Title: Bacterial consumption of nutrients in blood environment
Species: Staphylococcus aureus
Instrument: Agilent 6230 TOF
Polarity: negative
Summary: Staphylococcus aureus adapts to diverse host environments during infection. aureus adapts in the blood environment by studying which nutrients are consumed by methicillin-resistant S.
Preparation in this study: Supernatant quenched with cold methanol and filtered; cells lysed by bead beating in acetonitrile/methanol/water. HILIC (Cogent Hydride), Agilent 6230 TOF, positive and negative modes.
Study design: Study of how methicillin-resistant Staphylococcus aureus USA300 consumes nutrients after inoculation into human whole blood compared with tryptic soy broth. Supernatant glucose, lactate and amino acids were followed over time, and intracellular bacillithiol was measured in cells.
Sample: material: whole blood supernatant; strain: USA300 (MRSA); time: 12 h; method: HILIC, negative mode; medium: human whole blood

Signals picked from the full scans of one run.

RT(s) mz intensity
128 347.082 2.7e4
128 204.994 2.3e4
128 656.313 1.4e4
128 377.067 1.4e4
128 610.312 1.3e4
128 765.212 1.2e4
128 321.030 1.1e4
128 314.054 1.1e4
128 305.050 9.6e3
128 602.891 9.3e3
128 387.077 8.9e3
128 427.117 6.7e3
128 316.033 6.6e3
128 813.215 5.8e3
129 426.125 2.1e4
129 495.206 1.8e4
129 667.237 1.7e4
129 110.996 1.6e4
129 700.189 1.5e4
129 302.021 1.1e4
129 367.101 1.1e4
129 297.049 1.0e4
129 525.260 9.7e3
129 485.225 9.4e3
129 488.142 8.4e3
129 504.174 8.1e3
129 496.187 7.1e3
129 449.182 6.6e3
129 233.940 5.9e3
129 482.181 5.8e3
130 521.232 3.0e4
130 640.322 3.0e4
130 595.274 1.4e4
130 291.042 1.4e4
130 230.013 1.3e4
130 439.084 1.1e4
130 302.017 1.0e4
130 533.226 8.8e3
130 387.083 8.6e3
130 275.038 7.7e3
130 237.048 7.3e3
130 457.118 6.9e3
130 382.097 6.7e3
130 407.129 6.1e3
130 445.213 6.0e3
131 654.337 2.4e4
131 508.231 2.1e4
131 487.989 1.7e4
131 503.191 1.2e4
131 607.947 9.7e3
131 755.831 8.1e3
131 518.230 7.1e3
131 792.254 6.9e3
131 705.924 6.7e3
132 626.305 1.6e4
132 314.049 9.1e3
132 517.218 8.9e3
132 602.227 8.1e3
132 183.000 7.4e3
132 236.041 7.3e3
132 573.229 6.1e3
133 146.924 1.9e4
133 319.960 1.9e4
133 641.323 1.3e4
133 511.242 1.2e4
133 467.167 9.0e3
133 327.047 7.9e3
133 383.088 6.7e3
133 760.895 5.8e3
134 601.211 1.5e4
134 684.892 1.3e4
134 1037.995 9.8e3
134 1067.928 7.8e3
135 472.013 3.3e4
135 662.910 3.0e4
135 346.999 2.8e4
135 126.002 1.7e4
135 667.967 1.3e4
135 787.926 1.1e4
135 493.994 1.0e4
135 655.328 9.7e3
135 569.990 8.9e3
135 446.975 8.2e3
135 597.029 8.1e3
135 79.957 8.1e3
135 695.002 7.3e3
135 711.925 7.1e3
135 542.953 6.4e3
136 341.942 2.7e4
136 564.933 2.6e4
136 466.957 2.3e4
136 243.965 2.2e4
136 271.004 1.9e4
136 436.180 1.8e4
136 591.971 1.4e4
136 368.982 1.4e4
136 689.948 1.4e4
136 450.195 1.3e4
136 586.915 1.2e4
136 495.196 1.2e4
